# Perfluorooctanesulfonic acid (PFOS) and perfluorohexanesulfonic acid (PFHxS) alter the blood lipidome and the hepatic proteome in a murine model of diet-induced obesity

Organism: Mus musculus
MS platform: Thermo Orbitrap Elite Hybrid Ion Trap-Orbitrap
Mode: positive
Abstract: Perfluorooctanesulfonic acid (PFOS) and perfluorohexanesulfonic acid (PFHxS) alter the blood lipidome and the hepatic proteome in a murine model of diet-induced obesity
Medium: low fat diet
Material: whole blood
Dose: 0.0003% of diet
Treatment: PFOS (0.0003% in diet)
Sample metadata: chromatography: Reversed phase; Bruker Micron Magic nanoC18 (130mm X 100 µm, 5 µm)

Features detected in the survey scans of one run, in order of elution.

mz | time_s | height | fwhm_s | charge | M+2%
401.341 | 2173 | 1.7e3 | 60 | - | -
544.338 | 2173 | 1.3e3 | 33 | - | -
435.325 | 2173 | 1.3e3 | 181 | - | -
617.424 | 2173 | 1.2e3 | 25 | - | -
381.225 | 2173 | 1.2e3 | 28 | - | -
501.282 | 2173 | 1.1e3 | 25 | - | -
506.359 | 2176 | 2.0e4 | 147 | 1 | -
381.280 | 2176 | 1.7e4 | 122 | - | -
381.101 | 2176 | 8.8e3 | 86 | 1 | -
399.021 | 2176 | 5.4e3 | 16 | - | -
546.352 | 2176 | 4.8e3 | 73 | 1 | -
507.328 | 2176 | 4.1e3 | 73 | - | -
478.329 | 2176 | 3.8e3 | 194 | 1 | -
551.354 | 2176 | 3.5e3 | 82 | - | -
375.251 | 2176 | 3.2e3 | 46 | - | -
595.380 | 2176 | 2.8e3 | 77 | - | -
678.476 | 2176 | 2.7e3 | 49 | 1 | -
398.081 | 2176 | 2.5e3 | 69 | - | -
423.235 | 2176 | 1.7e3 | 18 | - | -
485.324 | 2176 | 1.7e3 | 89 | - | -
393.225 | 2176 | 1.7e3 | 51 | - | -
622.406 | 2176 | 1.7e3 | 191 | - | -
407.295 | 2176 | 1.5e3 | 19 | - | -
377.193 | 2176 | 1.5e3 | 25 | - | -
432.886 | 2176 | 1.4e3 | 33 | - | -
363.251 | 2176 | 1.4e3 | 99 | - | -
432.129 | 2176 | 1.3e3 | 29 | - | -
408.130 | 2176 | 1.3e3 | 126 | - | -
443.298 | 2176 | 1.1e3 | 41 | - | -
554.175 | 2180 | 2.5e4 | 31 | 1 | 22
403.245 | 2180 | 2.6e3 | 65 | - | -
546.398 | 2180 | 2.3e3 | 84 | - | -
722.502 | 2180 | 2.2e3 | 64 | - | -
371.257 | 2180 | 2.1e3 | 65 | - | -
370.295 | 2180 | 2.1e3 | 30 | - | -
577.133 | 2180 | 2.0e3 | 31 | - | -
453.298 | 2180 | 1.9e3 | 110 | - | -
383.243 | 2180 | 1.7e3 | 16 | - | -
546.486 | 2180 | 1.6e3 | 115 | - | -
522.353 | 2180 | 1.6e3 | 25 | - | -
376.104 | 2180 | 1.5e3 | 31 | - | -
389.305 | 2180 | 1.2e3 | 14 | - | -
709.146 | 2183 | 4.0e3 | 130 | 1 | 41
537.148 | 2183 | 3.2e3 | 31 | - | -
397.256 | 2183 | 3.2e3 | 15 | - | -
403.941 | 2183 | 2.7e3 | 73 | - | -
391.246 | 2183 | 2.6e3 | 73 | - | -
683.431 | 2183 | 1.8e3 | 60 | - | -
469.292 | 2183 | 1.6e3 | 282 | - | -
425.305 | 2183 | 1.4e3 | 32 | - | -
363.289 | 2183 | 1.4e3 | 32 | - | -
664.461 | 2183 | 1.4e3 | 72 | - | -
520.339 | 2183 | 1.3e3 | 44 | - | -
401.054 | 2183 | 1.3e3 | 25 | - | -
385.178 | 2183 | 1.3e3 | 81 | - | -
542.120 | 2183 | 1.3e3 | 25 | - | -
365.106 | 2183 | 1.0e3 | 27 | - | -
387.250 | 2188 | 1.2e4 | 33 | 1 | -
471.308 | 2188 | 7.5e3 | 29 | 1 | -
563.125 | 2188 | 5.2e3 | 198 | - | -
413.305 | 2188 | 3.3e3 | 106 | - | -
429.261 | 2188 | 3.0e3 | 33 | - | -
362.123 | 2188 | 2.2e3 | 195 | - | -
560.333 | 2188 | 1.4e3 | 58 | - | -
367.246 | 2188 | 1.3e3 | 78 | - | -
365.247 | 2188 | 1.1e3 | 48 | - | -
395.294 | 2190 | 3.6e3 | 88 | - | -
534.317 | 2190 | 2.7e3 | 60 | - | -
576.408 | 2190 | 1.6e3 | 182 | - | -
377.284 | 2190 | 1.6e3 | 19 | - | -
427.246 | 2190 | 1.5e3 | 85 | - | -
398.041 | 2190 | 1.3e3 | 33 | - | -
379.210 | 2190 | 1.3e3 | 43 | - | -
445.313 | 2195 | 1.2e3 | 81 | - | -
461.212 | 2198 | 1.6e4 | 12 | - | -
363.214 | 2198 | 1.5e4 | 24 | 1 | -
359.218 | 2203 | 1.0e4 | 51 | 1 | -
379.246 | 2203 | 2.0e3 | 65 | - | -
473.325 | 2203 | 1.5e3 | 10 | - | -
487.323 | 2203 | 1.2e3 | 31 | - | -
404.979 | 2203 | 1.2e3 | 17 | - | -
445.292 | 2204 | 7.3e3 | 51 | 1 | -
448.217 | 2204 | 6.0e3 | 13 | - | -
385.235 | 2204 | 4.2e3 | 72 | - | -
427.282 | 2204 | 4.0e3 | 179 | - | -
369.279 | 2204 | 3.4e3 | 132 | - | -
385.292 | 2204 | 3.3e3 | 106 | - | -
581.240 | 2204 | 2.8e3 | 105 | - | -
387.289 | 2204 | 2.8e3 | 55 | - | -
431.191 | 2204 | 2.8e3 | 11 | - | -
427.203 | 2204 | 2.3e3 | 165 | - | -
529.349 | 2204 | 1.9e3 | 154 | - | -
620.434 | 2204 | 1.8e3 | 105 | - | -
439.088 | 2204 | 1.6e3 | 258 | - | -
353.267 | 2204 | 1.3e3 | 103 | - | -
783.184 | 2204 | 1.2e3 | 22 | - | -
483.308 | 2204 | 1.1e3 | 16 | - | -
431.069 | 2206 | 1.0e4 | 219 | - | -
473.039 | 2206 | 7.0e3 | 80 | 1 | -
375.046 | 2206 | 6.0e3 | 13 | - | -
390.275 | 2206 | 5.8e3 | 10 | - | -
365.284 | 2206 | 5.3e3 | 191 | - | -
367.209 | 2206 | 3.3e3 | 15 | - | -
496.339 | 2206 | 3.3e3 | 123 | - | -
538.349 | 2206 | 1.9e3 | 82 | - | -
727.458 | 2206 | 1.6e3 | 46 | - | -
393.352 | 2206 | 1.4e3 | 102 | - | -
471.345 | 2206 | 1.3e3 | 132 | - | -
400.248 | 2208 | 5.6e3 | 15 | - | -
397.310 | 2208 | 4.9e3 | 54 | - | -
367.300 | 2208 | 2.9e3 | 175 | - | -
475.055 | 2208 | 2.4e3 | 73 | - | -
425.110 | 2208 | 2.0e3 | 90 | - | -
704.209 | 2208 | 1.2e3 | 43 | - | -
389.112 | 2211 | 1.2e4 | 113 | - | -
387.272 | 2211 | 4.9e3 | 17 | - | -
433.089 | 2211 | 1.9e3 | 28 | - | -
437.303 | 2211 | 1.7e3 | 128 | - | -
366.109 | 2211 | 1.2e3 | 45 | - | -
409.115 | 2211 | 1.1e3 | 31 | - | -
380.200 | 2213 | 2.3e4 | 13 | 1 | -
562.128 | 2213 | 2.3e4 | 195 | - | -
659.284 | 2213 | 2.5e3 | 88 | - | -
398.081 | 2213 | 2.5e3 | 51 | - | -
557.172 | 2213 | 2.5e3 | 128 | - | -
473.057 | 2213 | 2.0e3 | 197 | - | -
409.272 | 2213 | 1.7e3 | 96 | - | -
423.149 | 2213 | 1.4e3 | 40 | - | -
500.190 | 2213 | 1.3e3 | 80 | - | -
522.354 | 2213 | 1.3e3 | 46 | - | -
406.350 | 2213 | 1.2e3 | 28 | - | -
373.256 | 2217 | 1.7e4 | 13 | - | -
381.261 | 2217 | 1.2e4 | 24 | 1 | -
417.282 | 2217 | 1.0e4 | 10 | - | -
471.060 | 2217 | 8.8e3 | 197 | - | -
395.063 | 2217 | 3.0e3 | 88 | - | -
461.308 | 2217 | 3.0e3 | 13 | - | -
382.283 | 2217 | 2.7e3 | 129 | - | -
485.360 | 2217 | 2.5e3 | 126 | - | -
383.295 | 2217 | 2.3e3 | 123 | - | -
443.084 | 2217 | 1.5e3 | 18 | - | -
479.351 | 2217 | 1.2e3 | 15 | - | -
529.137 | 2221 | 4.9e3 | 175 | 1 | -
389.266 | 2221 | 4.5e3 | 26 | - | -
455.313 | 2221 | 3.4e3 | 129 | - | -
351.197 | 2221 | 3.0e3 | 40 | - | -
781.553 | 2221 | 2.0e3 | 183 | - | -
527.333 | 2221 | 2.0e3 | 89 | - | -
373.198 | 2221 | 1.8e3 | 65 | - | -
381.298 | 2221 | 1.8e3 | 194 | - | -
655.313 | 2221 | 1.5e3 | 77 | - | -
383.026 | 2221 | 1.5e3 | 96 | - | -
467.314 | 2221 | 1.4e3 | 86 | - | -
513.354 | 2221 | 1.2e3 | 69 | - | -
377.284 | 2221 | 1.1e3 | 34 | - | -
703.572 | 2226 | 1.7e3 | 221 | - | -
363.304 | 2226 | 1.4e3 | 111 | - | -
409.257 | 2226 | 1.3e3 | 20 | - | -
441.335 | 2226 | 1.2e3 | 48 | - | -
489.069 | 2230 | 2.3e4 | 93 | 1 | 15
427.118 | 2230 | 2.2e4 | 21 | 1 | -
399.058 | 2230 | 1.4e4 | 76 | 1 | 11
365.230 | 2230 | 1.3e4 | 17 | - | -
399.123 | 2230 | 1.3e4 | 17 | - | -
403.282 | 2230 | 3.7e3 | 34 | - | -
369.336 | 2230 | 2.0e3 | 194 | - | -
461.200 | 2230 | 1.2e3 | 61 | - | -
567.066 | 2230 | 9.8e2 | 22 | - | -
599.266 | 2235 | 2.8e4 | 13 | - | -
457.099 | 2235 | 5.2e3 | 130 | 1 | -
451.320 | 2235 | 3.2e3 | 40 | - | -
380.949 | 2235 | 2.2e3 | 59 | - | -
393.279 | 2235 | 1.6e3 | 90 | - | -
564.126 | 2235 | 1.6e3 | 142 | - | -
600.466 | 2235 | 1.3e3 | 26 | - | -
605.135 | 2235 | 1.2e3 | 25 | - | -
472.060 | 2238 | 2.9e3 | 136 | - | -
457.045 | 2238 | 1.9e3 | 132 | - | -
439.319 | 2238 | 1.8e3 | 333 | - | -
395.117 | 2238 | 1.6e3 | 82 | - | -
453.336 | 2238 | 1.5e3 | 193 | - | -
613.405 | 2238 | 1.5e3 | 76 | - | -
391.284 | 2238 | 1.0e3 | 47 | - | -
379.300 | 2242 | 3.4e3 | 76 | - | -
367.263 | 2242 | 2.4e3 | 88 | - | -
756.550 | 2242 | 2.0e3 | 198 | - | -
363.289 | 2242 | 1.2e3 | 23 | - | -
389.251 | 2244 | 2.7e3 | 16 | - | -
733.555 | 2244 | 2.3e3 | 197 | - | -
457.329 | 2244 | 1.4e3 | 72 | - | -
515.085 | 2244 | 1.1e3 | 25 | - | -
507.065 | 2246 | 1.2e3 | 38 | - | -
470.082 | 2246 | 1.0e3 | 43 | - | -
409.133 | 2247 | 2.0e3 | 87 | - | -
736.573 | 2247 | 1.3e3 | 100 | - | -
384.290 | 2247 | 1.1e3 | 17 | - | -
372.310 | 2249 | 2.1e3 | 67 | - | -
531.364 | 2249 | 1.3e3 | 38 | - | -
355.334 | 2249 | 1.2e3 | 16 | - | -
533.260 | 2249 | 1.0e3 | 8 | - | -
614.385 | 2249 | 9.5e2 | 24 | - | -
429.318 | 2250 | 3.7e3 | 98 | - | -
814.685 | 2250 | 1.5e3 | 203 | - | -
388.321 | 2250 | 1.3e3 | 7 | - | -
443.315 | 2250 | 1.1e3 | 12 | - | -
763.602 | 2250 | 1.0e3 | 7 | - | -
371.257 | 2250 | 1.0e3 | 42 | - | -
413.096 | 2253 | 5.5e3 | 80 | - | -
808.583 | 2253 | 2.0e3 | 253 | - | -
398.082 | 2253 | 1.8e3 | 19 | - | -
746.603 | 2253 | 1.7e3 | 255 | - | -
605.421 | 2253 | 1.4e3 | 61 | - | -
538.149 | 2253 | 1.4e3 | 83 | - | -
417.167 | 2253 | 1.3e3 | 11 | - | -
353.041 | 2256 | 5.5e3 | 14 | - | -
480.308 | 2256 | 2.4e3 | 26 | - | -
360.066 | 2256 | 1.4e3 | 56 | - | -
467.033 | 2256 | 1.4e3 | 14 | - | -
620.289 | 2258 | 2.1e4 | 10 | 1 | -
603.263 | 2258 | 1.7e4 | 10 | 1 | -
405.057 | 2258 | 3.3e3 | 10 | - | -
536.249 | 2258 | 1.6e3 | 17 | - | -
449.096 | 2258 | 1.3e3 | 43 | - | -
374.102 | 2260 | 2.8e3 | 67 | - | -
807.570 | 2260 | 1.6e3 | 205 | - | -
427.089 | 2260 | 1.4e3 | 65 | - | -
604.536 | 2260 | 1.3e3 | 134 | - | -
530.139 | 2260 | 1.3e3 | 50 | - | -
734.567 | 2263 | 1.1e4 | 242 | 1 | -
784.584 | 2263 | 8.3e3 | 242 | - | -
753.611 | 2263 | 7.8e3 | 242 | - | -
369.240 | 2263 | 5.7e3 | 18 | - | -
732.551 | 2263 | 4.4e3 | 194 | - | -
813.682 | 2263 | 3.0e3 | 160 | - | -
599.501 | 2263 | 1.6e3 | 249 | - | -
731.604 | 2263 | 1.3e3 | 70 | - | -
600.466 | 2263 | 1.2e3 | 24 | - | -
536.966 | 2263 | 1.1e3 | 55 | - | -
415.282 | 2268 | 2.5e4 | 12 | 1 | -
685.302 | 2268 | 8.9e3 | 12 | - | -
780.549 | 2268 | 4.1e3 | 197 | - | -
473.344 | 2268 | 3.1e3 | 92 | - | -
740.520 | 2268 | 3.0e3 | 202 | 1 | -
398.326 | 2268 | 2.6e3 | 29 | - | -
627.532 | 2268 | 2.5e3 | 241 | 1 | -
383.063 | 2268 | 1.9e3 | 144 | - | -
812.609 | 2268 | 1.6e3 | 181 | - | -
437.341 | 2268 | 1.4e3 | 257 | - | -
835.602 | 2268 | 1.3e3 | 68 | - | -
441.335 | 2268 | 1.2e3 | 29 | - | -
409.329 | 2268 | 9.1e2 | 27 | - | -
782.567 | 2271 | 1.7e4 | 241 | - | -
760.584 | 2271 | 1.5e4 | 243 | - | -
454.292 | 2271 | 3.4e3 | 27 | - | -
389.305 | 2271 | 3.2e3 | 46 | - | -
512.194 | 2271 | 2.1e3 | 179 | - | -
545.114 | 2271 | 2.0e3 | 177 | - | -
811.666 | 2271 | 1.9e3 | 190 | - | -
436.282 | 2271 | 1.8e3 | 29 | - | -
476.274 | 2271 | 1.5e3 | 28 | - | -
566.052 | 2271 | 1.2e3 | 57 | - | -
417.298 | 2271 | 1.2e3 | 22 | - | -
353.267 | 2271 | 1.1e3 | 35 | - | -
393.261 | 2272 | 5.8e3 | 24 | - | -
763.603 | 2272 | 1.2e3 | 96 | - | -
493.013 | 2272 | 1.2e3 | 11 | - | -
484.140 | 2272 | 9.8e2 | 36 | - | -
483.152 | 2272 | 9.5e2 | 26 | - | -
577.517 | 2277 | 3.9e3 | 238 | - | -
806.567 | 2277 | 2.7e3 | 194 | - | -
411.326 | 2277 | 1.4e3 | 34 | - | -
496.200 | 2279 | 2.5e4 | 40 | 1 | 11
430.888 | 2279 | 1.1e4 | 12 | - | -
432.885 | 2279 | 8.6e3 | 12 | - | -
401.266 | 2279 | 4.5e3 | 39 | 1 | -
518.182 | 2279 | 2.3e3 | 37 | - | -
658.411 | 2279 | 1.9e3 | 84 | - | -
398.080 | 2279 | 1.8e3 | 65 | - | -
804.549 | 2279 | 1.5e3 | 202 | - | -
494.324 | 2279 | 1.4e3 | 38 | - | -
543.098 | 2279 | 1.1e3 | 52 | - | -
476.313 | 2279 | 1.1e3 | 36 | - | -
443.104 | 2279 | 1.1e3 | 32 | - | -
367.245 | 2282 | 2.2e3 | 39 | - | -
354.608 | 2282 | 1.3e3 | 21 | - | -
458.099 | 2282 | 1.1e3 | 38 | - | -
408.130 | 2282 | 1.1e3 | 35 | - | -
925.268 | 2282 | 1.0e3 | 21 | - | -
454.171 | 2289 | 3.9e3 | 13 | - | -
480.157 | 2289 | 3.1e3 | 86 | - | -
436.160 | 2289 | 2.2e3 | 19 | - | -
363.250 | 2289 | 1.3e3 | 80 | - | -
489.106 | 2291 | 1.1e4 | 65 | 1 | -
360.066 | 2291 | 1.5e3 | 15 | - | -
355.458 | 2291 | 9.2e2 | 16 | - | -
470.087 | 2293 | 1.9e3 | 67 | - | -
501.076 | 2293 | 9.2e2 | 23 | - | -
404.316 | 2294 | 2.4e3 | 44 | - | -
771.339 | 2296 | 2.9e3 | 9 | - | -
501.086 | 2296 | 2.5e3 | 74 | - | -
386.305 | 2296 | 1.4e3 | 30 | - | -
469.136 | 2296 | 1.2e3 | 91 | - | -
463.131 | 2297 | 3.0e4 | 68 | - | -
378.119 | 2297 | 3.0e4 | 13 | 1 | 7
503.147 | 2297 | 2.4e3 | 26 | - | -
363.304 | 2297 | 1.5e3 | 16 | - | -
469.313 | 2297 | 1.2e3 | 38 | - | -
481.157 | 2297 | 1.1e3 | 39 | - | -
399.326 | 2300 | 2.1e3 | 154 | - | -
384.290 | 2300 | 1.5e3 | 10 | - | -
427.089 | 2300 | 1.3e3 | 40 | - | -
592.373 | 2300 | 8.8e2 | 21 | - | -
832.510 | 2300 | 7.6e2 | 10 | - | -
711.281 | 2303 | 8.5e3 | 10 | 1 | -
402.300 | 2303 | 3.7e3 | 39 | - | -
706.326 | 2303 | 3.3e3 | 10 | - | -
746.463 | 2303 | 1.8e3 | 49 | - | -
724.952 | 2303 | 1.7e3 | 53 | - | -
768.476 | 2303 | 1.2e3 | 15 | - | -
640.088 | 2303 | 1.1e3 | 67 | - | -
355.532 | 2303 | 1.1e3 | 35 | - | -
382.319 | 2303 | 1.1e3 | 15 | - | -
411.326 | 2303 | 1.0e3 | 11 | - | -
383.204 | 2303 | 1.0e3 | 21 | - | -
783.165 | 2303 | 9.1e2 | 18 | - | -
689.299 | 2304 | 2.6e3 | 10 | - | -
702.437 | 2304 | 2.3e3 | 70 | 2 | -
367.085 | 2304 | 2.2e3 | 19 | - | -
495.344 | 2304 | 1.3e3 | 64 | - | -
444.202 | 2304 | 1.2e3 | 21 | - | -
385.274 | 2305 | 7.3e3 | 18 | 1 | -
487.351 | 2305 | 1.8e3 | 23 | - | -
636.900 | 2305 | 1.6e3 | 60 | - | -
563.131 | 2305 | 1.5e3 | 15 | - | -
462.213 | 2307 | 1.7e4 | 30 | 1 | -
526.291 | 2307 | 3.2e3 | 22 | - | -
480.224 | 2307 | 2.6e3 | 44 | - | -
680.424 | 2307 | 2.4e3 | 68 | - | -
388.115 | 2307 | 1.9e3 | 21 | - | -
502.205 | 2307 | 1.4e3 | 24 | - | -
397.295 | 2307 | 1.3e3 | 49 | - | -
724.450 | 2311 | 1.9e3 | 68 | - | -
485.360 | 2311 | 1.6e3 | 66 | - | -
658.913 | 2311 | 1.5e3 | 53 | - | -
549.073 | 2311 | 1.4e3 | 126 | - | -
527.333 | 2311 | 1.1e3 | 22 | - | -
425.110 | 2311 | 1.1e3 | 51 | - | -
539.275 | 2311 | 1.0e3 | 11 | - | -
502.291 | 2315 | 6.2e3 | 18 | - | -
361.272 | 2315 | 3.5e3 | 19 | - | -
374.102 | 2315 | 3.4e3 | 80 | - | -
524.273 | 2315 | 2.4e3 | 18 | - | -
480.308 | 2315 | 2.4e3 | 41 | - | -
357.260 | 2315 | 1.8e3 | 39 | - | -
409.293 | 2315 | 9.2e2 | 17 | - | -
425.267 | 2320 | 9.6e3 | 42 | - | -
398.041 | 2320 | 2.2e3 | 126 | - | -
411.288 | 2320 | 1.9e3 | 79 | - | -
636.398 | 2320 | 1.8e3 | 84 | - | -
371.294 | 2320 | 1.8e3 | 120 | - | -
680.926 | 2320 | 1.6e3 | 77 | - | -
399.038 | 2320 | 1.6e3 | 53 | - | -
614.385 | 2320 | 1.5e3 | 51 | - | -
548.058 | 2323 | 1.5e3 | 186 | - | -
565.105 | 2323 | 1.2e3 | 43 | - | -
523.096 | 2323 | 1.1e3 | 48 | - | -
395.099 | 2326 | 2.3e3 | 112 | - | -
669.173 | 2326 | 1.1e3 | 28 | - | -
453.298 | 2326 | 1.1e3 | 39 | - | -
428.286 | 2326 | 9.6e2 | 17 | - | -
424.264 | 2328 | 2.8e4 | 43 | - | -
603.532 | 2328 | 2.8e3 | 254 | - | -
473.076 | 2331 | 5.8e3 | 125 | 1 | 29
547.057 | 2331 | 3.6e3 | 209 | - | -
607.114 | 2331 | 1.4e3 | 148 | - | -
628.536 | 2331 | 1.1e3 | 125 | - | -
455.120 | 2334 | 1.3e4 | 42 | 1 | 13
563.089 | 2334 | 1.1e4 | 118 | 1 | 16
545.078 | 2334 | 8.5e3 | 214 | 1 | 22
577.124 | 2334 | 6.5e3 | 51 | - | -
768.552 | 2334 | 4.5e3 | 222 | - | -
413.058 | 2334 | 2.1e3 | 73 | - | -
578.520 | 2334 | 2.0e3 | 197 | - | -
736.574 | 2334 | 1.8e3 | 50 | - | -
815.633 | 2334 | 1.5e3 | 170 | - | -
513.354 | 2334 | 1.4e3 | 102 | - | -
809.585 | 2334 | 1.4e3 | 33 | - | -
460.987 | 2334 | 1.4e3 | 216 | - | -
446.217 | 2334 | 1.4e3 | 166 | - | -
544.338 | 2334 | 1.4e3 | 40 | - | -
464.229 | 2334 | 1.4e3 | 17 | - | -
493.014 | 2334 | 1.3e3 | 48 | - | -
779.229 | 2334 | 1.3e3 | 13 | - | -
787.667 | 2334 | 1.3e3 | 36 | - | -
403.206 | 2334 | 1.2e3 | 16 | - | -
364.912 | 2334 | 1.2e3 | 24 | - | -
772.547 | 2334 | 1.2e3 | 48 | - | -
748.526 | 2334 | 1.1e3 | 36 | - | -
517.102 | 2334 | 9.7e2 | 67 | - | -
726.163 | 2334 | 9.4e2 | 11 | - | -
